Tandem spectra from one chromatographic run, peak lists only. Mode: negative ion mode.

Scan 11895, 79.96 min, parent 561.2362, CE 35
**+ (<5%)** 543.0614 / 356.9716 / 456.4658 / 443.3062 / 533.4765 / 477.9352 / 497.0151 / 311.2242
**++ (5-25%)** 515.2700 / 399.4344 / 544.0091
**+++ (>25%)** 477.3110

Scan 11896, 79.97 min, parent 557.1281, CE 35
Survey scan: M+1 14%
**+ (<5%)** 522.4025 / 349.1418 / 403.7194 / 425.1279 / 494.4346 / 410.9762 / 525.4852 / 540.1703
**++ (5-25%)** 539.2573 / 493.5401 / 471.0266 / 281.3232
**+++ (>25%)** 513.2448

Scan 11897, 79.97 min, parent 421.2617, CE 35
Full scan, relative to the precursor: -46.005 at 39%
**+ (<5%)** 278.7540 / 205.2073 / 376.8708 / 287.1409 / 183.0724 / 269.3157
**++ (5-25%)** 403.3448 / 291.0574 / 339.2971 / 321.2310 / 405.2331 / 328.9808 / 341.2055 / 257.3031 / 358.6571 / 273.2091 / 367.2986 / 213.0822
**+++ (>25%)** 357.3926 / 374.6773 / 375.3734 / 325.2843

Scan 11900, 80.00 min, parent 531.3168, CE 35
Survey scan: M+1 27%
**++ (5-25%)** 517.4207 / 471.2737 / 270.8919 / 357.0613 / 397.0700 / 457.2843 / 411.6898 / 467.3605 / 381.3842 / 331.2954 / 431.1113
**+++ (>25%)** 496.0288 / 487.3605 / 207.1227 / 285.0003 / 485.2036 / 512.5027 / 513.4999 / 443.3162 / 327.0714 / 281.0669 / 514.5455

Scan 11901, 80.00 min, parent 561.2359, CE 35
**+ (<5%)** 517.1188 / 425.1545 / 329.3678 / 485.2438 / 443.1162 / 497.0396 / 397.2335 / 483.5643 / 544.0746
**++ (5-25%)** 515.2458 / 543.0179 / 399.2722 / 385.3013
**+++ (>25%)** 477.3801

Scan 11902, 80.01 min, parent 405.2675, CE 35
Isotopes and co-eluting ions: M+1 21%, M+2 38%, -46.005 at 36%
**+ (<5%)** 361.3538
**++ (5-25%)** 387.4364 / 390.1461
**+++ (>25%)** 359.2329 / 341.3161

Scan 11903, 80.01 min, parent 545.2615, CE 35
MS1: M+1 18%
**+ (<5%)** 268.9857
**++ (5-25%)** 499.3093 / 481.0886
**+++ (>25%)** 477.3242

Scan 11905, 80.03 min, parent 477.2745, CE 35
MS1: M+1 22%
**+++ (>25%)** 279.2440

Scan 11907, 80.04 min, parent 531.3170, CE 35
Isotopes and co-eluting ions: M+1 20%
**++ (5-25%)** 305.1530 / 354.9506 / 501.5020 / 469.4750 / 487.2388 / 383.1438 / 489.4504 / 259.1110 / 503.7719 / 243.9248 / 295.1641 / 169.0505 / 253.0460
**+++ (>25%)** 496.1501 / 207.1191 / 484.9018 / 513.2650 / 514.4650 / 350.7346 / 457.3582 / 495.2582 / 439.3682

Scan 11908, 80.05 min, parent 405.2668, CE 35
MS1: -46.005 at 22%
**+ (<5%)** 361.1822 / 390.0127 / 273.2559 / 373.2228
**++ (5-25%)** 387.4159
**+++ (>25%)** 359.2178 / 341.4080

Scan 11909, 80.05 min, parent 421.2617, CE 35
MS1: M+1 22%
**+ (<5%)** 321.2610 / 329.3830
**++ (5-25%)** 289.1916 / 343.1563 / 275.1036 / 359.4350 / 414.4752 / 377.8297 / 307.2915 / 376.8961 / 367.2207 / 281.2331 / 341.2370 / 350.0881 / 316.8268 / 385.0809 / 406.3384 / 358.2227
**+++ (>25%)** 357.3027 / 375.0631 / 325.3795 / 403.1046

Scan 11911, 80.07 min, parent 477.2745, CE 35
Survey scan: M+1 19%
**+++ (>25%)** 279.2615

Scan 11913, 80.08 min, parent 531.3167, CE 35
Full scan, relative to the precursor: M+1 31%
**++ (5-25%)** 499.5322 / 439.2108 / 494.4233 / 201.9740 / 487.3970 / 511.9343 / 446.1671 / 242.8630 / 465.0405 / 196.9980 / 503.2181
**+++ (>25%)** 207.0496 / 485.0868 / 457.1530 / 496.2130 / 513.3613 / 243.7778 / 415.4483 / 475.9692 / 495.0281 / 305.0175 / 475.3084

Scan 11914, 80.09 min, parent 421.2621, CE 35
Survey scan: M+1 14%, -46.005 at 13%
**+ (<5%)** 145.1000 / 307.0426 / 238.9262 / 317.0404 / 406.0191 / 387.3922
**++ (5-25%)** 375.3784 / 374.6746 / 241.1416 / 403.4792 / 345.2170 / 385.2285 / 333.0613 / 332.3041 / 359.1573 / 351.7093 / 391.2850 / 191.0177 / 269.2019
**+++ (>25%)** 357.3441 / 325.3189 / 339.2888

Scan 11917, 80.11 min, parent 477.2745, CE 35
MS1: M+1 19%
**+++ (>25%)** 279.2505

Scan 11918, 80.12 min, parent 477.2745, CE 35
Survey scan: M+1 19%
**++ (5-25%)** 280.2947
**+++ (>25%)** 279.2515

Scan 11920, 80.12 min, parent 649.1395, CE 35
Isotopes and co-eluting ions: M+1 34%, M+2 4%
**+ (<5%)** 589.9147 / 631.4310 / 441.1754 / 557.4041 / 477.5296 / 613.6664 / 302.2602 / 579.3099 / 525.0965 / 630.5922 / 503.3841 / 621.2868
**++ (5-25%)** 603.4619
**+++ (>25%)** 605.3138

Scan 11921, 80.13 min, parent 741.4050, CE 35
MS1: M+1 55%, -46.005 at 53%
**++ (5-25%)** 413.2828 / 697.4969 / 593.5025 / 711.4592 / 525.2982 / 412.2573 / 557.8980 / 569.3019 / 631.1343 / 535.7197 / 645.4995 / 596.8074 / 389.7291
**+++ (>25%)** 705.3680 / 695.4335 / 667.8126 / 437.1035 / 469.3079 / 533.5273 / 723.3850 / 657.5514 / 389.0908

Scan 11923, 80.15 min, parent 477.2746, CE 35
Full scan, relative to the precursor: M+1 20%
**++ (5-25%)** 280.2815
**+++ (>25%)** 279.3118

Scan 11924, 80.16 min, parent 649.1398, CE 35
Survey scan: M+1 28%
**+ (<5%)** 194.2312 / 319.3827 / 546.2891 / 634.3104 / 392.0678 / 297.1166 / 565.1028 / 626.3120 / 485.5080 / 518.8907 / 323.3007 / 463.3173 / 576.5632
**++ (5-25%)** 630.5203 / 603.2175 / 631.1987 / 594.4141 / 563.2412
**+++ (>25%)** 605.3327

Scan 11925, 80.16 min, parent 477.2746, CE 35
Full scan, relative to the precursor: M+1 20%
**++ (5-25%)** 281.2817
**+++ (>25%)** 280.2987 / 279.3236

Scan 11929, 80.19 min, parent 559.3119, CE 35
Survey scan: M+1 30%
**+ (<5%)** 475.1495 / 515.3807 / 512.5125 / 415.1708
**++ (5-25%)** 253.1443 / 527.2957 / 545.0600
**+++ (>25%)** 277.2837 / 513.2530

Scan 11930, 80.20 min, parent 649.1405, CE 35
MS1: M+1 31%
**+ (<5%)** 611.5518 / 553.2659 / 631.1808 / 363.6554 / 587.4625 / 575.7879 / 602.5969 / 311.3301 / 630.4136 / 574.7071 / 352.1970 / 617.3267 / 441.0596
**++ (5-25%)** 603.7232 / 527.2350
**+++ (>25%)** 605.2178

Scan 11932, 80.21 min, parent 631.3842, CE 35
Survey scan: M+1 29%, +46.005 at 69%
**+ (<5%)** 497.3807 / 612.5408 / 556.0236 / 599.4810 / 489.2807 / 594.9462 / 177.1142 / 587.7563 / 340.9194 / 319.2287
**++ (5-25%)** 571.4725 / 527.5715 / 511.6201 / 453.5254 / 585.1990 / 537.8481
**+++ (>25%)** 455.5595 / 555.4206 / 509.5057 / 613.5244

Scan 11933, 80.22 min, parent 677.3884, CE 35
**++ (5-25%)** 507.4081 / 201.1551 / 640.9268 / 630.6079 / 593.1364 / 655.8149 / 613.0564 / 401.1945 / 604.8033 / 347.2018 / 525.3792 / 289.8676 / 631.2839
**+++ (>25%)** 659.3127 / 660.2097 / 617.3102 / 591.8444 / 633.7712 / 302.9930 / 601.2199 / 590.4460 / 500.7350

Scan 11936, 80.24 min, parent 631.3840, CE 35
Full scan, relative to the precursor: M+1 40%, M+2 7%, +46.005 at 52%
**+ (<5%)** 513.4554 / 551.4571 / 483.7477 / 511.5426 / 587.4108 / 533.4781 / 439.7338 / 447.3378 / 505.3773 / 497.5187 / 311.1334 / 614.5778
**++ (5-25%)** 571.4576 / 585.1641 / 563.3920 / 622.5771 / 527.6402 / 451.4471 / 537.5146
**+++ (>25%)** 555.4661 / 509.5268 / 613.5766

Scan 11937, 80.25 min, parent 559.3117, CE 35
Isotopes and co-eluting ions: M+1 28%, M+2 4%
**+ (<5%)** 477.0471 / 516.2942 / 389.8018 / 486.5914 / 504.3189
**++ (5-25%)** 513.4273 / 543.2880 / 253.1036
**+++ (>25%)** 514.2275 / 278.3331 / 277.1890

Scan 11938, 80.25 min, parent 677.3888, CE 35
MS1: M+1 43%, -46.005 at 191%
**++ (5-25%)** 548.4816 / 631.6730 / 545.4581 / 588.4995
**+++ (>25%)** 633.5816 / 659.1996 / 380.8199 / 601.3633 / 615.6061 / 602.7064 / 411.3237 / 209.1804 / 583.4123 / 598.6104 / 672.8731 / 347.3840 / 605.1875 / 531.1584 / 608.7441 / 425.2490 / 360.3539 / 479.1602

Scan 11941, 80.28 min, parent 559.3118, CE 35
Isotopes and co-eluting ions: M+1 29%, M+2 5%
**++ (5-25%)** 253.1804
**+++ (>25%)** 277.2772 / 513.1705

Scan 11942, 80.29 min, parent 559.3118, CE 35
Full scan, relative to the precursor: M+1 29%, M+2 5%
**+ (<5%)** 254.2599 / 515.9974
**++ (5-25%)** 542.0153 / 253.1858
**+++ (>25%)** 514.2402 / 278.2476 / 513.6242

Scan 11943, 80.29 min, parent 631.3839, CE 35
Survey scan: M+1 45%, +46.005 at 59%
**+ (<5%)** 513.5665 / 585.1217 / 563.4700 / 456.5174 / 571.0490 / 601.6845
**++ (5-25%)** 527.4261 / 551.5773 / 453.4286 / 511.5162 / 483.5060
**+++ (>25%)** 455.4631 / 555.4684 / 509.5072 / 613.3685

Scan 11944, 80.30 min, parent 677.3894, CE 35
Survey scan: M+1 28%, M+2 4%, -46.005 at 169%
**++ (5-25%)** 633.4748 / 382.1207 / 317.2556 / 645.1260 / 477.2924 / 543.1420 / 613.0988 / 561.8204 / 207.8008 / 609.2400 / 637.2867 / 639.3705
**+++ (>25%)** 641.3418 / 631.1710 / 659.4874 / 522.4903 / 592.9094 / 604.8946 / 622.8693 / 339.1187 / 615.2849 / 533.9174

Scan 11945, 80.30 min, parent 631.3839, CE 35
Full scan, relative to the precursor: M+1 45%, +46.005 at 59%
**+ (<5%)** 585.7457 / 527.6424 / 512.5450 / 551.4946 / 552.3760 / 572.5704 / 599.6773 / 533.5516 / 588.3301
**++ (5-25%)** 556.5811 / 510.4980 / 571.4400 / 511.4720 / 528.4449 / 483.5520
**+++ (>25%)** 455.4499 / 555.4714 / 613.4354 / 509.5029 / 456.4894 / 614.4510

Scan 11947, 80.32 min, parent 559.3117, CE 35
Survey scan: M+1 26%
**+ (<5%)** 253.1976 / 235.1188
**++ (5-25%)** 513.1699 / 254.2423
**+++ (>25%)** 514.2388 / 278.2411 / 277.2727

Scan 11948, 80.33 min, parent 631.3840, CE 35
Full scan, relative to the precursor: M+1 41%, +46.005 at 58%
**+ (<5%)** 572.3766 / 528.2780 / 551.4589 / 489.4278 / 623.0421 / 484.6963 / 497.5768
**++ (5-25%)** 510.4379 / 614.4394 / 453.4559 / 511.3516 / 571.4309 / 483.5844 / 527.3844 / 533.4759 / 454.2998
**+++ (>25%)** 455.4285 / 555.4319 / 613.4384 / 509.4602 / 456.5433 / 556.5416

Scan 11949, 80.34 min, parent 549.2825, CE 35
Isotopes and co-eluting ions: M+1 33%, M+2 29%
**++ (5-25%)** 487.5479 / 353.0880 / 511.4967 / 381.0661 / 513.3584 / 489.4391 / 514.3088 / 365.0898 / 435.4930 / 433.3930 / 354.9144 / 439.3965 / 363.4352 / 535.8286 / 233.1152 / 507.4765
**+++ (>25%)** 505.3174 / 539.8928 / 506.2596 / 465.0817 / 531.3068 / 503.3123

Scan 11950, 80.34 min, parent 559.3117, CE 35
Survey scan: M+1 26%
**+ (<5%)** 542.9051 / 392.1776
**++ (5-25%)** 477.2711 / 513.3174 / 254.1392 / 543.6354
**+++ (>25%)** 515.0936 / 277.3026

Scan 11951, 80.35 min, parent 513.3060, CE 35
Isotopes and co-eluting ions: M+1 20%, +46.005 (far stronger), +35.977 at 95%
**+ (<5%)** 162.9718 / 467.2838 / 235.1496 / 495.9528
**++ (5-25%)** 253.0503 / 469.2068 / 349.2230 / 495.0786
**+++ (>25%)** 277.3070

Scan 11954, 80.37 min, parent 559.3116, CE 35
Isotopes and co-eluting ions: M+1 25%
**+ (<5%)** 255.1660 / 513.1707 / 517.5426 / 254.1645 / 487.1591
**++ (5-25%)** 514.3801 / 477.3942 / 542.7637 / 543.5021
**+++ (>25%)** 515.1827 / 277.2525 / 278.2741 / 279.2134

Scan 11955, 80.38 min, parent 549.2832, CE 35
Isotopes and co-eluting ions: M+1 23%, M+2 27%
**++ (5-25%)** 432.0596 / 535.1638 / 507.3062 / 435.0187 / 489.4592 / 429.4092 / 526.0496 / 409.4395 / 349.2603 / 512.1560
**+++ (>25%)** 444.4873 / 505.2894 / 539.7149 / 514.0915 / 277.1115 / 465.2189 / 513.3605 / 468.2759 / 503.6054

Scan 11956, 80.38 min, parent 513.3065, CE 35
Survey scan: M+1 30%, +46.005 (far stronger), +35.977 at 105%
**+ (<5%)** 374.3166 / 485.5013 / 301.3259 / 456.1650 / 235.2872 / 313.1249 / 425.5089 / 387.0823 / 272.0441
**++ (5-25%)** 495.5378 / 253.1122 / 349.2662 / 467.1618 / 469.3212 / 453.4397 / 445.7557
**+++ (>25%)** 277.3263

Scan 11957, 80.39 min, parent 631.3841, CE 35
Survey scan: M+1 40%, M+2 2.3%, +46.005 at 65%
**+ (<5%)** 483.3204 / 533.5568 / 498.5273 / 537.3643 / 572.5471
**++ (5-25%)** 614.5376 / 454.8286 / 571.5729 / 527.4719 / 511.7656 / 551.6041 / 453.4182 / 497.6044
**+++ (>25%)** 455.4830 / 555.4299 / 509.4664 / 613.4243 / 456.4709 / 556.4937 / 510.4547

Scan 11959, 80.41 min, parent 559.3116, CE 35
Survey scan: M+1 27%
**+ (<5%)** 255.1108 / 477.4895 / 543.6270 / 517.0693 / 542.7437 / 512.9695
**++ (5-25%)** 514.3873
**+++ (>25%)** 515.2192 / 278.3223 / 277.3194

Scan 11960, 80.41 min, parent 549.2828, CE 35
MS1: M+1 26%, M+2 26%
**++ (5-25%)** 481.6634 / 289.3066 / 472.7061 / 498.4832 / 539.5051 / 493.5714
**+++ (>25%)** 531.3638 / 508.1763 / 277.2616 / 197.0349 / 505.4016 / 489.3479 / 299.3082 / 352.8448 / 389.4453 / 467.3684 / 533.3788 / 511.4449 / 253.1534 / 238.0594 / 443.8851 / 495.3417

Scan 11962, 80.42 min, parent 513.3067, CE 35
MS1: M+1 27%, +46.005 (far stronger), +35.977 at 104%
**+ (<5%)** 432.1982 / 335.1841
**++ (5-25%)** 469.1154 / 349.2177 / 253.2632
**+++ (>25%)** 277.3146

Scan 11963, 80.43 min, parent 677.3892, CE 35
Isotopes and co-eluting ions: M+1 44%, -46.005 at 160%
**++ (5-25%)** 661.0976 / 320.1950 / 495.1909 / 452.3451 / 378.1012 / 381.9684 / 670.1342 / 618.6342 / 494.5687 / 575.9764
**+++ (>25%)** 660.2933 / 636.9488 / 634.3723 / 580.3512 / 584.4603

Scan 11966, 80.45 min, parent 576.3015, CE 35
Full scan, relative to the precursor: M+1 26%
**++ (5-25%)** 448.5285 / 476.4075 / 490.5858 / 520.3405 / 488.4586 / 297.0207 / 516.6119
**+++ (>25%)** 530.2776 / 533.2552 / 489.5443 / 532.1787 / 559.0760 / 493.7233 / 558.0695 / 505.3582 / 412.4814

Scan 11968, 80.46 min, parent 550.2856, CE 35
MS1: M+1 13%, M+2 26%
**++ (5-25%)** 315.1439 / 533.0632 / 506.3400 / 289.1542 / 535.2181 / 511.9523 / 494.2274 / 377.0900 / 380.2084
**+++ (>25%)** 219.7690 / 490.5743 / 454.3171 / 532.3647 / 513.8946 / 514.5845 / 505.6143 / 201.9023 / 434.6525 / 524.0187

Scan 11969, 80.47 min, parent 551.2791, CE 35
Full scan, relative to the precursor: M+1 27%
**++ (5-25%)** 474.2808 / 464.1753 / 509.0802 / 243.1625 / 283.1412 / 202.8535 / 285.0579 / 409.3340 / 223.2541 / 492.4014 / 341.2861 / 163.1205
**+++ (>25%)** 533.4040 / 349.3936 / 161.0584 / 507.3289 / 277.3176 / 491.3741 / 455.4426 / 536.3453 / 515.2579 / 237.2706

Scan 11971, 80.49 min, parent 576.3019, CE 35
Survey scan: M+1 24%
**++ (5-25%)** 256.2826 / 558.2928 / 491.9264 / 269.1137 / 520.6092 / 546.5355 / 559.4623 / 562.0444 / 530.9642 / 462.2654 / 420.4904 / 440.3990 / 320.1103 / 325.2833
**+++ (>25%)** 532.2429 / 514.4373 / 480.5545 / 530.0680 / 540.3703 / 389.1116 / 521.3365 / 453.3223

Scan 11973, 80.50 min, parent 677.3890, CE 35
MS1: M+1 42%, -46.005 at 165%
**+ (<5%)** 590.5789 / 411.4143
**++ (5-25%)** 462.5149 / 610.4167 / 632.5749 / 446.4213 / 510.1693 / 498.7947 / 597.3066 / 606.5678 / 635.2435 / 461.0745
**+++ (>25%)** 660.1891 / 278.2622 / 640.4208 / 589.4567 / 456.3970 / 634.1505

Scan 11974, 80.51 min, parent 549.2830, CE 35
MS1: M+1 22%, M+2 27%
**++ (5-25%)** 409.4559 / 524.3036 / 277.2506 / 537.4698 / 523.2118 / 536.2277 / 429.6541
**+++ (>25%)** 507.4967 / 505.4058 / 532.8490 / 349.1074 / 534.4122 / 437.2557 / 255.2872 / 425.6826 / 416.8250 / 435.4951 / 328.2988

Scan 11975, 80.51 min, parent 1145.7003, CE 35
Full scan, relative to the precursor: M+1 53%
**++ (5-25%)** 849.6956
**+++ (>25%)** 928.3839 / 1123.8273 / 839.6349 / 739.3535 / 1023.0969 / 624.2969 / 858.9445 / 596.1208 / 1085.8800 / 881.8634 / 1057.9495

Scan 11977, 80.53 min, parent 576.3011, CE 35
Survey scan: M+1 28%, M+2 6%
**++ (5-25%)** 432.4367 / 540.2731 / 364.1386 / 456.3655 / 423.5189 / 512.0001 / 538.3247 / 473.3320 / 546.2731 / 380.1137 / 210.1091 / 558.6417
**+++ (>25%)** 508.2130 / 532.5148 / 430.4777 / 521.6078 / 201.9464 / 246.0308

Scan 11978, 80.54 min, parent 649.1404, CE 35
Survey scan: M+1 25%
**+ (<5%)** 505.5460 / 545.4944 / 491.3397 / 254.9554 / 388.4548 / 502.1146 / 322.9828 / 568.6367 / 574.4613 / 560.1763 / 256.7908
**++ (5-25%)** 631.3870 / 457.9365 / 603.1432 / 616.7943 / 630.7836
**+++ (>25%)** 605.3055

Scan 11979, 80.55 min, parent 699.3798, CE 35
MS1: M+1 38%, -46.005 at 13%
**+ (<5%)** 681.0331 / 655.5458
**++ (5-25%)** 397.1864
**+++ (>25%)** 653.3608 / 631.6348

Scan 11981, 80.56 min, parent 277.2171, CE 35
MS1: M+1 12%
**+ (<5%)** 177.1013 / 219.1451 / 124.9160 / 81.1016 / 190.1390 / 273.2401 / 275.2958
**++ (5-25%)** 257.1529 / 231.2401
**+++ (>25%)** 233.2196 / 259.2179

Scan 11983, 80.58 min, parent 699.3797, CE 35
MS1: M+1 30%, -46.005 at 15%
**+ (<5%)** 655.4604
**++ (5-25%)** 631.4896 / 397.2734
**+++ (>25%)** 653.2607

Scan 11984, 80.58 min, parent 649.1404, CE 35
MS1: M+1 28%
**+ (<5%)** 289.2000 / 444.7625 / 411.3649 / 610.4996 / 473.1480 / 595.4766 / 614.4299 / 345.1459 / 617.4508 / 577.1581
**++ (5-25%)** 602.9863 / 616.4691 / 645.3408 / 630.2330 / 630.9272 / 524.4183 / 631.6245
**+++ (>25%)** 605.2115

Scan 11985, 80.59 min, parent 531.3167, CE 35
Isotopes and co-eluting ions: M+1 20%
**+ (<5%)** 327.0773 / 243.1046
**++ (5-25%)** 457.2419 / 514.4630 / 383.1748 / 417.3361 / 487.1752 / 249.0592 / 483.9905 / 495.0778 / 359.2392 / 210.2330 / 420.2194 / 340.3738 / 231.2430 / 244.0408
**+++ (>25%)** 485.1660 / 496.1723 / 207.0666 / 295.2863 / 341.0329 / 513.0629

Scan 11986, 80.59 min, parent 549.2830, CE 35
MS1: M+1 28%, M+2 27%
**++ (5-25%)** 514.3309 / 272.7634 / 535.2377 / 506.0563 / 532.2297 / 202.0408 / 321.0286 / 254.2108 / 294.1520
**+++ (>25%)** 219.8682 / 201.0010 / 471.2251 / 530.2799 / 478.4916 / 454.2276 / 503.5715

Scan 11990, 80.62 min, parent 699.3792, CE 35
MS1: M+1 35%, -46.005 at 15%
**+ (<5%)** 397.2042
**++ (5-25%)** 631.5522
**+++ (>25%)** 653.3176

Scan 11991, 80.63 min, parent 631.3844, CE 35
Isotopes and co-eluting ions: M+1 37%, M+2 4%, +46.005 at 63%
**+ (<5%)** 585.4224 / 497.4380 / 533.5662 / 453.4209 / 563.2647 / 527.3130 / 569.3032 / 515.5886 / 593.2913
**++ (5-25%)** 571.4183 / 511.3925 / 551.3968
**+++ (>25%)** 455.5315 / 555.4727 / 509.4237 / 613.4232

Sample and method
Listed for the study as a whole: Petroselinum crispum, blank sample
Acquired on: LTQ-FT (Thermo Fisher Scientific)
Sample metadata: treatment: cultivation shelf grown, 15N labeled; cultivar: Paramount; tissue: shoot; organism: Petroselinum crispum
Study: LC-MS analysis of parsley
